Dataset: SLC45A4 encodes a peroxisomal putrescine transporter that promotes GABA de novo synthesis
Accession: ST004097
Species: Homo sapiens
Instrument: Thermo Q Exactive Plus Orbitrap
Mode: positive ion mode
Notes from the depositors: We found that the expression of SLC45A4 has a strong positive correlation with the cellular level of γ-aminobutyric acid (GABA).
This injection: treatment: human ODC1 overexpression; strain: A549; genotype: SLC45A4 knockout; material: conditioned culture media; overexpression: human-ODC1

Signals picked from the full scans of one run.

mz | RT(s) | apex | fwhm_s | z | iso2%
226.988 | 372 | 1.7e7 | 12 | 1 | -
597.010 | 372 | 1.6e7 | 6 | 1 | 4
374.962 | 372 | 1.3e7 | 10 | 1 | -
538.969 | 372 | 1.0e7 | 8 | 1 | -
620.971 | 372 | 6.9e6 | 7 | 1 | -
456.966 | 372 | 6.1e6 | 9 | - | -
702.974 | 372 | 4.6e6 | 7 | 1 | -
336.986 | 372 | 4.3e6 | 9 | 1 | -
418.989 | 372 | 3.2e6 | 7 | - | -
784.977 | 372 | 2.9e6 | 7 | 1 | -
500.992 | 372 | 2.2e6 | 7 | - | -
866.980 | 372 | 1.7e6 | 6 | - | -
649.992 | 372 | 1.6e6 | 5 | - | -
509.948 | 372 | 1.2e6 | 7 | - | -
591.951 | 372 | 1.0e6 | 7 | - | -
664.998 | 372 | 1.0e6 | 6 | - | -
673.954 | 372 | 9.8e5 | 6 | - | -
714.955 | 372 | 9.7e5 | 6 | - | -
743.976 | 372 | 8.0e5 | 5 | - | -
278.944 | 372 | 6.1e5 | 11 | - | -
498.468 | 372 | 5.6e5 | 6 | - | -
524.953 | 372 | 5.5e5 | 7 | - | -
767.937 | 372 | 4.4e5 | 6 | - | -
849.939 | 372 | 4.1e5 | 5 | - | -
844.022 | 372 | 4.0e5 | 6 | - | -
868.957 | 372 | 3.8e5 | 6 | - | -
436.963 | 372 | 3.4e5 | 12 | - | -
691.495 | 372 | 3.3e5 | 5 | - | -
744.477 | 372 | 2.8e5 | 5 | - | -
551.938 | 372 | 2.6e5 | 4 | - | -
584.942 | 372 | 2.6e5 | 4 | - | -
416.987 | 372 | 2.6e5 | 7 | - | -
561.483 | 372 | 2.5e5 | 3 | - | -
510.937 | 372 | 2.5e5 | 2 | - | -
773.498 | 372 | 2.4e5 | 3 | - | -
777.969 | 372 | 2.3e5 | 5 | - | -
861.920 | 372 | 2.2e5 | 8 | - | -
674.455 | 372 | 3.8e5 | 5 | - | -
878.960 | 372 | 3.2e5 | 5 | - | -
738.916 | 372 | 3.0e5 | 8 | - | -
625.943 | 372 | 2.2e5 | 2 | - | -
516.987 | 372 | 4.1e6 | 9 | - | -
497.967 | 372 | 1.9e6 | 7 | - | -
632.952 | 372 | 1.1e6 | 7 | - | -
485.987 | 372 | 7.1e5 | 6 | - | -
786.955 | 372 | 6.7e5 | 9 | - | -
580.471 | 372 | 5.6e5 | 6 | - | -
601.983 | 372 | 4.1e5 | 5 | - | -
688.959 | 372 | 3.9e5 | 7 | - | -
638.012 | 372 | 3.7e5 | 5 | - | -
633.453 | 372 | 3.4e5 | 3 | - | -
521.928 | 372 | 3.3e5 | 9 | - | -
829.004 | 372 | 3.1e5 | 5 | - | -
695.966 | 372 | 2.8e5 | 5 | - | -
852.964 | 372 | 2.3e5 | 6 | - | -
518.966 | 373 | 1.2e6 | 11 | - | -
644.932 | 373 | 9.5e5 | 9 | 1 | -
808.938 | 373 | 8.0e5 | 7 | 1 | -
496.958 | 373 | 5.8e5 | 10 | - | -
360.947 | 373 | 4.9e5 | 10 | - | -
578.961 | 373 | 3.6e5 | 10 | - | -
572.963 | 373 | 3.5e5 | 4 | - | -
756.457 | 373 | 3.2e5 | 5 | 2 | -
715.457 | 373 | 3.0e5 | 6 | - | -
540.973 | 373 | 2.7e5 | 6 | - | -
788.935 | 373 | 2.4e5 | 9 | - | -
622.976 | 373 | 2.3e5 | 7 | - | -
580.958 | 373 | 2.3e5 | 5 | - | -
763.021 | 373 | 2.3e5 | 5 | - | -
592.940 | 373 | 2.1e5 | 8 | - | -
562.930 | 373 | 8.5e5 | 10 | - | -
890.941 | 373 | 4.7e5 | 6 | - | -
950.961 | 373 | 4.0e5 | 6 | - | -
419.992 | 373 | 3.5e5 | 7 | 1 | -
502.971 | 373 | 2.4e5 | 9 | - | -
779.917 | 373 | 2.4e5 | 5 | - | -
228.992 | 373 | 2.3e5 | 12 | - | -
498.956 | 373 | 2.3e5 | 2 | - | -
686.436 | 373 | 2.3e5 | 7 | - | -
270.977 | 373 | 2.1e6 | 12 | 1 | -
622.951 | 373 | 1.3e6 | 10 | 1 | -
458.945 | 373 | 9.1e5 | 11 | - | -
480.927 | 373 | 8.2e5 | 11 | - | -
297.989 | 373 | 5.6e5 | 10 | - | -
706.932 | 373 | 3.4e5 | 10 | - | -
376.967 | 373 | 2.8e5 | 10 | - | -
533.909 | 374 | 2.1e5 | 5 | - | -
414.955 | 374 | 6.1e5 | 12 | - | -
590.994 | 374 | 2.1e5 | 10 | - | -
105.026 | 374 | 6.7e5 | 4 | - | -
187.075 | 374 | 3.9e5 | 4 | - | -
349.183 | 374 | 3.0e5 | 12 | - | -
269.135 | 374 | 3.0e5 | 4 | - | -
106.997 | 375 | 8.6e5 | 3 | - | -
129.957 | 375 | 3.3e5 | 15 | - | -
186.916 | 375 | 3.2e5 | 4 | - | -
128.954 | 376 | 2.6e7 | 16 | - | -
250.949 | 376 | 3.4e6 | 15 | 1 | -
376.942 | 376 | 1.5e6 | 12 | - | -
332.952 | 376 | 1.3e6 | 13 | 1 | -
262.981 | 376 | 8.6e5 | 21 | - | -
384.207 | 376 | 6.5e5 | 6 | - | -
624.930 | 376 | 4.3e5 | 7 | - | -
520.945 | 376 | 4.0e5 | 7 | - | -
272.957 | 376 | 3.8e5 | 11 | - | -
444.960 | 376 | 2.5e5 | 7 | - | -
398.924 | 376 | 8.1e5 | 12 | - | -
106.972 | 376 | 7.3e5 | 17 | - | -
378.921 | 376 | 3.2e5 | 9 | - | -
626.909 | 376 | 2.2e5 | 6 | - | -
268.861 | 376 | 2.2e5 | 3 | - | -
294.939 | 376 | 8.0e5 | 15 | - | -
460.924 | 376 | 3.3e5 | 9 | - | -
239.089 | 376 | 2.6e5 | 11 | - | -
316.921 | 376 | 9.3e5 | 11 | - | -
176.054 | 376 | 2.1e5 | 4 | - | -
74.097 | 377 | 9.7e5 | 10 | - | -
177.134 | 377 | 2.3e5 | 3 | - | -
280.954 | 377 | 5.6e5 | 18 | - | -
261.110 | 377 | 5.5e5 | 12 | 1 | -
337.104 | 377 | 5.4e5 | 8 | - | -
144.985 | 377 | 4.0e5 | 3 | - | -
219.110 | 377 | 2.8e5 | 6 | - | -
329.007 | 377 | 2.6e5 | 16 | - | -
173.078 | 378 | 2.9e6 | 12 | 1 | -
210.956 | 378 | 1.7e6 | 17 | 1 | -
171.063 | 378 | 3.5e5 | 5 | - | -
139.011 | 378 | 3.3e5 | 4 | - | -
317.208 | 378 | 2.1e5 | 14 | 1 | -
215.125 | 379 | 8.2e5 | 16 | 1 | -
201.073 | 379 | 6.1e5 | 23 | - | -
105.026 | 379 | 3.0e5 | 1 | - | -
168.946 | 379 | 1.1e6 | 11 | - | -
234.918 | 380 | 1.2e6 | 9 | - | -
215.089 | 380 | 3.3e5 | 7 | - | -
273.167 | 380 | 3.0e5 | 24 | 1 | -
203.223 | 380 | 2.7e6 | 27 | 1 | -
129.139 | 380 | 9.5e5 | 44 | - | -
296.918 | 380 | 5.0e5 | 9 | - | -
274.910 | 380 | 4.7e5 | 9 | - | -
318.900 | 380 | 4.3e5 | 9 | - | -
150.179 | 380 | 7.4e5 | 43 | - | -
247.167 | 380 | 5.0e5 | 180 | - | -
380.900 | 380 | 3.2e5 | 8 | - | -
112.112 | 381 | 4.0e5 | 44 | - | -
146.165 | 381 | 1.5e7 | 44 | 1 | -
152.203 | 381 | 3.3e6 | 7 | 1 | -
151.197 | 382 | 8.7e5 | 44 | - | -
153.206 | 383 | 2.4e5 | 43 | - | -
176.139 | 394 | 3.6e5 | 19 | - | -
132.077 | 395 | 1.2e6 | 9 | - | -
132.066 | 397 | 3.7e6 | 13 | - | -
86.061 | 397 | 3.3e5 | 14 | - | -
162.907 | 398 | 3.2e5 | 62 | - | -
90.055 | 399 | 3.8e5 | 12 | - | -
199.001 | 406 | 2.5e6 | 42 | - | -
200.997 | 406 | 9.8e5 | 42 | 1 | 14
175.001 | 406 | 3.3e5 | 40 | - | -
151.109 | 406 | 9.8e5 | 8 | - | -
139.062 | 408 | 2.2e5 | 34 | - | -
222.055 | 409 | 2.3e5 | 42 | - | -
162.113 | 409 | 4.5e5 | 8 | 1 | -
114.103 | 410 | 3.2e5 | 41 | - | -
140.002 | 411 | 5.1e5 | 43 | - | -
165.051 | 412 | 6.6e5 | 43 | - | -
194.103 | 412 | 2.5e5 | 27 | - | -
152.203 | 414 | 2.7e6 | 5 | - | -
181.028 | 414 | 2.4e6 | 42 | 1 | -
194.118 | 414 | 4.3e5 | 85 | - | -
129.066 | 414 | 3.8e5 | 9 | - | -
241.050 | 414 | 3.7e5 | 40 | - | -
106.087 | 414 | 2.4e5 | 35 | - | -
200.023 | 415 | 5.2e5 | 41 | - | -
75.056 | 415 | 5.1e5 | 578 | - | -
588.959 | 415 | 2.1e5 | 9 | - | -
571.932 | 416 | 3.8e6 | 9 | 1 | 5
554.906 | 416 | 3.3e6 | 9 | 1 | 4
537.878 | 416 | 8.1e5 | 9 | 1 | -
569.937 | 416 | 6.9e5 | 9 | 1 | -
552.910 | 416 | 5.8e5 | 9 | 1 | -
578.906 | 416 | 4.0e5 | 9 | 1 | -
214.988 | 416 | 2.1e5 | 19 | - | -
102.055 | 417 | 2.7e5 | 25 | - | -
187.058 | 417 | 2.3e5 | 14 | - | -
120.066 | 419 | 1.4e6 | 20 | 1 | -
383.204 | 421 | 1.4e6 | 105 | 1 | -
181.994 | 429 | 5.3e5 | 180 | - | -
90.056 | 430 | 2.8e5 | 11 | - | -
365.106 | 437 | 5.3e5 | 8 | 1 | -
360.150 | 438 | 2.1e5 | 9 | 1 | -
131.118 | 448 | 3.2e5 | 23 | - | -
166.053 | 449 | 3.3e5 | 15 | - | -
148.080 | 450 | 4.0e6 | 13 | - | -
148.074 | 451 | 5.2e5 | 13 | - | -
151.048 | 451 | 3.8e5 | 11 | - | -
337.110 | 451 | 2.7e5 | 8 | - | -
147.076 | 452 | 6.6e7 | 13 | - | -
130.050 | 452 | 2.4e7 | 13 | 1 | 1
84.045 | 452 | 5.5e6 | 13 | 1 | -
101.071 | 452 | 1.6e6 | 14 | 1 | -
